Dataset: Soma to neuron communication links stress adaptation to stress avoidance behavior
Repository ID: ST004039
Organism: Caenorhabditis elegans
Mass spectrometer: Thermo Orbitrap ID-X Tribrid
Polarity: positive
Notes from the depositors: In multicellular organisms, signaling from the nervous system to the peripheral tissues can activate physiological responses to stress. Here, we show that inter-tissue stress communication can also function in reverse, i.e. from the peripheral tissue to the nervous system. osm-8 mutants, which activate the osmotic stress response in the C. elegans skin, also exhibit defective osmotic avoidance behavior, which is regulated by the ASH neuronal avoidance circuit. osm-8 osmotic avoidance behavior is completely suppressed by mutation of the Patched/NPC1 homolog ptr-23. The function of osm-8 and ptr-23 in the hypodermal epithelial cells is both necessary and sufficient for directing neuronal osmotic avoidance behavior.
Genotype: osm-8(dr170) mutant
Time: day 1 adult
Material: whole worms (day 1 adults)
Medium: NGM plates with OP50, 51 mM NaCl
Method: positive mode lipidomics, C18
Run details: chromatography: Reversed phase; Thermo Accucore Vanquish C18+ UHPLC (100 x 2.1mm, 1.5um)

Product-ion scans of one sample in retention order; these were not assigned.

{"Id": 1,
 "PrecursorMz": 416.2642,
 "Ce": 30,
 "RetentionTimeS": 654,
 "peakList": [[88.112, 100], [102.128, 53], [155.839, 34], [247.036, 40], [325.220, 35]]}

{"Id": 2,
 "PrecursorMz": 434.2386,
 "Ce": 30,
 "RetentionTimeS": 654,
 "peakList": [[50.056, 37], [74.096, 48], [88.112, 100], [123.081, 47], [329.707, 41]]}

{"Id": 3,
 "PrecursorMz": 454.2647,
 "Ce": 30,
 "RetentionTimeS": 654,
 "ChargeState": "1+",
 "peakList": [[83.374, 81], [88.112, 100], [95.282, 85], [231.633, 71]]}

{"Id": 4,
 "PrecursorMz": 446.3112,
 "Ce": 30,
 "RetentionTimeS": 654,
 "peakList": [[51.858, 21], [66.396, 20], [74.552, 23], [88.112, 100], [102.128, 45], [154.718, 22], [321.187, 22]]}

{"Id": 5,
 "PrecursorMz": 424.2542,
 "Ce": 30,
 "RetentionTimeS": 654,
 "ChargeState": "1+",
 "peakList": [[74.957, 78], [124.833, 72], [140.143, 100], [180.059, 66], [365.443, 78]]}

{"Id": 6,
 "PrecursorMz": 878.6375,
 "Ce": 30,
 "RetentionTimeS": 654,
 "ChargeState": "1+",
 "peakList": [[127.027, 6], [137.115, 6], [184.073, 100], [643.464, 8], [647.121, 6]]}

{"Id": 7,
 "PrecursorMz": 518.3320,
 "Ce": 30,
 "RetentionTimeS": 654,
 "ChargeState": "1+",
 "peakList": [[79.036, 57], [88.112, 100], [97.064, 62], [121.945, 58], [290.972, 61], [426.840, 53]]}

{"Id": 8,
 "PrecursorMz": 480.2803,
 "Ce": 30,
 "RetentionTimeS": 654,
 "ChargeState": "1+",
 "peakList": [[63.189, 56], [84.200, 59], [88.112, 100], [359.385, 89], [392.531, 89]]}

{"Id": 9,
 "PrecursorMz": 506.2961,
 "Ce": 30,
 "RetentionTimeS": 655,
 "peakList": [[56.842, 21], [59.060, 27], [88.112, 100], [99.044, 25]]}

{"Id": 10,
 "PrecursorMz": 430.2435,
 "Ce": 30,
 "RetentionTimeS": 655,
 "peakList": [[66.597, 35], [73.346, 30], [88.112, 100], [125.274, 27], [127.187, 29], [149.949, 26], [235.411, 33]]}

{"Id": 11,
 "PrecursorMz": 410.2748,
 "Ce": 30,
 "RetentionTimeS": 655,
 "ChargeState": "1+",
 "peakList": [[56.088, 90], [97.064, 100], [98.863, 83], [123.081, 99], [270.990, 97]]}

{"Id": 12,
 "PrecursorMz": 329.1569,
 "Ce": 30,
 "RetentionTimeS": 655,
 "peakList": [[64.830, 88], [85.077, 90], [204.645, 100], [217.199, 84]]}

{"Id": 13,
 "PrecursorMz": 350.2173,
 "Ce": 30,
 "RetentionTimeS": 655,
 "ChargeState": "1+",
 "peakList": [[97.065, 100], [263.282, 86], [313.799, 91], [323.091, 81]]}

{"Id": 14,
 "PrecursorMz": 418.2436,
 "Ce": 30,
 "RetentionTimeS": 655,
 "peakList": [[66.528, 31], [88.112, 100], [240.222, 30]]}

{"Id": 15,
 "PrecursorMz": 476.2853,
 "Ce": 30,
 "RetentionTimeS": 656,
 "peakList": [[59.060, 100], [60.081, 49], [88.112, 86], [123.080, 62], [379.463, 54]]}

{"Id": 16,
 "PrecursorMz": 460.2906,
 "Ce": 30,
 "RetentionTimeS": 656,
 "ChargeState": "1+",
 "peakList": [[85.982, 38], [88.112, 81], [119.086, 50], [159.066, 100], [162.949, 39], [383.316, 99]]}

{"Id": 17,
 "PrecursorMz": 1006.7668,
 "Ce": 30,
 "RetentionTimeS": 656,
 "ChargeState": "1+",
 "peakList": [[123.117, 8], [166.159, 9], [184.169, 42], [202.108, 13], [340.321, 66], [385.272, 12], [623.501, 26], [705.579, 17], [906.676, 10], [1006.768, 100]]}

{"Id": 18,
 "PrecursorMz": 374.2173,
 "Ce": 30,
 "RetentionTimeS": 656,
 "peakList": [[52.012, 40], [81.112, 43], [88.112, 100], [99.044, 47], [109.065, 46], [123.080, 56], [134.946, 41], [253.267, 52]]}

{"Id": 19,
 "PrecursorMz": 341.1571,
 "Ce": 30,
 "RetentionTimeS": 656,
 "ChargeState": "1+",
 "peakList": [[183.063, 77], [209.080, 58], [280.989, 52], [341.157, 100]]}

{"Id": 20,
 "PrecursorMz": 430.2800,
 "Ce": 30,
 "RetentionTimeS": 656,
 "peakList": [[75.987, 32], [88.112, 100], [102.128, 34], [169.310, 30]]}

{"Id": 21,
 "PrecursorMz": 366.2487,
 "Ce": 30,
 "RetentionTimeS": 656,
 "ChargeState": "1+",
 "peakList": [[53.989, 96], [89.873, 94], [208.193, 100], [245.022, 88]]}

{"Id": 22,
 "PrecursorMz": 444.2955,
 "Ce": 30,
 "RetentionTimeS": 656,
 "peakList": [[59.060, 69], [88.112, 100], [97.065, 53], [169.819, 44], [204.200, 43], [240.267, 41]]}

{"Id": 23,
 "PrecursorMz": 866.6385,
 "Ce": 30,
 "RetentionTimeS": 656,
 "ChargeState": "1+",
 "peakList": [[142.089, 5], [184.073, 100], [192.774, 4], [325.402, 5], [542.706, 5], [552.355, 6], [653.458, 6], [723.713, 5], [764.361, 5], [808.565, 7]]}

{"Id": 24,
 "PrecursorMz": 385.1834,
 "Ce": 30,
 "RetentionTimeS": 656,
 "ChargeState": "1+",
 "peakList": [[97.064, 66], [109.065, 68], [123.041, 100], [134.929, 52]]}

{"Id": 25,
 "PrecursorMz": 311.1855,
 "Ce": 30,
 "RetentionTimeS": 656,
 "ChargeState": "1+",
 "peakList": [[123.080, 100], [201.990, 79]]}

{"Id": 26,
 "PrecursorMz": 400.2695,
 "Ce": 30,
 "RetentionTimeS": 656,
 "peakList": [[88.112, 100], [192.797, 43], [211.267, 40], [233.995, 39]]}

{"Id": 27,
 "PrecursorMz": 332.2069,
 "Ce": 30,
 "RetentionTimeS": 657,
 "peakList": [[74.097, 68], [88.112, 100], [154.396, 71]]}

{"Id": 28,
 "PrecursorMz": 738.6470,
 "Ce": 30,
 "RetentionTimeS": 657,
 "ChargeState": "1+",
 "peakList": [[86.096, 3], [104.107, 2], [184.052, 3], [184.073, 100], [185.078, 2], [236.211, 2]]}

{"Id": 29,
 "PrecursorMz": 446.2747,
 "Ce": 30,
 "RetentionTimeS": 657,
 "peakList": [[52.641, 39], [76.916, 31], [88.112, 100], [127.806, 36], [142.499, 31], [306.388, 31], [357.886, 35]]}

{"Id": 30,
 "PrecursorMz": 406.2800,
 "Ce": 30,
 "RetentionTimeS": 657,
 "peakList": [[88.112, 100], [100.967, 74], [232.878, 64], [302.176, 65]]}

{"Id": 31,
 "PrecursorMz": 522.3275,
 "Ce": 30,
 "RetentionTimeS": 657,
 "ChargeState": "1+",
 "peakList": [[56.985, 60], [88.112, 100], [91.922, 62], [250.254, 89]]}

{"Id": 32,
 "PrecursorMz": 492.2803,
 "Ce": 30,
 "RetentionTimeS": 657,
 "peakList": [[59.060, 79], [88.112, 69], [102.128, 100], [379.694, 52], [427.723, 52]]}

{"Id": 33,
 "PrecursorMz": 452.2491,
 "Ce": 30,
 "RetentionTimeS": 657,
 "peakList": [[111.074, 59], [133.086, 100], [239.150, 64], [347.058, 66], [391.424, 68]]}

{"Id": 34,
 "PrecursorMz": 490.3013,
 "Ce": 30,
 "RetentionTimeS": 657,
 "peakList": [[59.060, 31], [88.112, 100], [97.065, 23], [311.185, 26]]}

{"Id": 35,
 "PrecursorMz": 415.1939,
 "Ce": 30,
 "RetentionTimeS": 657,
 "peakList": [[59.060, 28], [73.887, 21], [119.085, 100], [209.079, 27]]}

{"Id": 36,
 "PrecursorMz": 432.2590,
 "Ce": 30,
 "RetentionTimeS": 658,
 "peakList": [[88.112, 100], [118.124, 23], [190.935, 21], [195.986, 21], [236.023, 21], [247.912, 23], [328.382, 23], [357.016, 20]]}

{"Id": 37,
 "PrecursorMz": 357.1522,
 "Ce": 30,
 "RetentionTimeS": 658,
 "peakList": [[50.933, 61], [88.112, 76], [209.078, 100], [234.886, 52], [284.216, 50]]}

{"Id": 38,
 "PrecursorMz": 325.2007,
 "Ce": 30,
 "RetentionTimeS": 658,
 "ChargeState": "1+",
 "peakList": [[59.877, 96], [101.331, 100], [121.101, 88], [173.994, 92], [259.189, 91]]}

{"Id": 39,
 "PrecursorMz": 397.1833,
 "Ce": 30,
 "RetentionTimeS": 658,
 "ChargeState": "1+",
 "peakList": [[69.070, 72], [209.079, 71], [263.229, 70], [267.117, 66], [397.181, 100]]}

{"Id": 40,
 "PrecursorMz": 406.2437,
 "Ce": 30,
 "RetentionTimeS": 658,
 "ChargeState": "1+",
 "peakList": [[59.061, 85], [70.059, 65], [88.112, 100], [97.065, 71]]}

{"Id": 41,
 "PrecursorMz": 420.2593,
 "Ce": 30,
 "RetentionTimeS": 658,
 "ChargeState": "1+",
 "peakList": [[52.512, 89], [99.673, 87], [100.748, 84], [101.547, 86], [108.370, 91], [145.106, 89], [146.637, 96], [184.389, 94], [261.487, 100], [271.569, 90]]}

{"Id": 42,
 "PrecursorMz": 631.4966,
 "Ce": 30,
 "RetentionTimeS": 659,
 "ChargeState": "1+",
 "peakList": [[163.072, 3], [418.251, 12], [474.314, 100], [475.317, 6], [530.376, 79], [531.383, 7], [586.440, 48]]}

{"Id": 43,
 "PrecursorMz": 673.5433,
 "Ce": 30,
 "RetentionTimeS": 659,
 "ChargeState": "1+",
 "peakList": [[88.112, 100], [119.086, 2], [268.156, 2]]}

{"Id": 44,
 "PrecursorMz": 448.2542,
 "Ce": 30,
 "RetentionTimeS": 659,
 "peakList": [[59.060, 40], [88.112, 100], [152.022, 21], [218.039, 19]]}

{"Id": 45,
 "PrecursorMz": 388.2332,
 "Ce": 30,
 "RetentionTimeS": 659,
 "peakList": [[88.112, 100], [90.036, 18], [97.063, 17], [261.232, 18]]}

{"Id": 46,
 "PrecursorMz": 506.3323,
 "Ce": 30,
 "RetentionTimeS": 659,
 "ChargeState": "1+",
 "peakList": [[86.927, 34], [88.112, 100], [97.064, 43]]}

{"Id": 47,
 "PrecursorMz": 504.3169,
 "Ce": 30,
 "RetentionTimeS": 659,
 "peakList": [[54.044, 49], [59.060, 74], [88.112, 100], [102.127, 45], [125.149, 46], [157.866, 48], [194.163, 48], [202.107, 47], [283.262, 67], [340.321, 82]]}

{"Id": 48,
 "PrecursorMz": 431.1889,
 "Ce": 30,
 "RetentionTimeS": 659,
 "peakList": [[59.060, 100], [59.942, 66], [88.112, 97], [297.094, 64]]}

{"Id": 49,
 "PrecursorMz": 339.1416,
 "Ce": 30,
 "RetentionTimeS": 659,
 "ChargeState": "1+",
 "peakList": [[114.152, 100], [123.081, 94], [125.081, 88], [125.165, 88], [157.154, 95], [180.924, 90], [238.012, 87], [248.106, 90], [332.331, 87], [339.138, 95]]}

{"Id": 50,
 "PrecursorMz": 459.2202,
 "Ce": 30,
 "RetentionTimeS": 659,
 "peakList": [[52.929, 47], [59.061, 100], [102.128, 60], [113.941, 43], [298.855, 46]]}

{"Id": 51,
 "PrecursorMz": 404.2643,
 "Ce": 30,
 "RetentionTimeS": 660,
 "peakList": [[57.933, 33], [88.112, 100], [165.838, 30], [227.865, 36], [308.886, 34]]}

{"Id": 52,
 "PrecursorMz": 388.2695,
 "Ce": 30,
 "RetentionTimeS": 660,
 "peakList": [[71.659, 19], [88.112, 100], [100.708, 20], [198.936, 22]]}

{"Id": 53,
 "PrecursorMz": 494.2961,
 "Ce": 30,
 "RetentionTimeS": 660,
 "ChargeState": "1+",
 "peakList": [[55.161, 78], [67.465, 89], [68.430, 100], [76.644, 83], [131.520, 100], [170.023, 89]]}

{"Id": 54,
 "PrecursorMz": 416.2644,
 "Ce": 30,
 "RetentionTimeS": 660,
 "peakList": [[87.170, 32], [88.112, 100], [119.086, 39], [137.657, 32], [159.661, 31], [372.847, 38]]}

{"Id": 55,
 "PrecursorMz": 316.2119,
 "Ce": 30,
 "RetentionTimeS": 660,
 "peakList": [[55.864, 50], [88.112, 100], [111.044, 76], [121.550, 52], [130.266, 56], [240.545, 56], [268.686, 45], [316.213, 92]]}

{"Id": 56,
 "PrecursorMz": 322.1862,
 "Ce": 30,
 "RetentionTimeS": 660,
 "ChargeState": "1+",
 "peakList": [[143.967, 71], [311.349, 100]]}

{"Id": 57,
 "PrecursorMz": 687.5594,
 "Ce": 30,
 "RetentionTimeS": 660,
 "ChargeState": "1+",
 "peakList": [[102.128, 100], [168.887, 3], [180.944, 3], [273.790, 3]]}

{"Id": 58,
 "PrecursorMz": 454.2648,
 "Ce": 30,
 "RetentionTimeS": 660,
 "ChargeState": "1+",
 "peakList": [[88.112, 93], [150.163, 79], [294.682, 100]]}

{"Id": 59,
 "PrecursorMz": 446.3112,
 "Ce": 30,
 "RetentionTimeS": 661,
 "peakList": [[54.226, 27], [56.110, 27], [59.060, 39], [88.112, 100], [153.213, 30], [285.643, 32]]}

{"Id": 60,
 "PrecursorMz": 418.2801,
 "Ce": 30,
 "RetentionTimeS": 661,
 "peakList": [[59.013, 42], [88.112, 100], [96.068, 43], [277.774, 43]]}
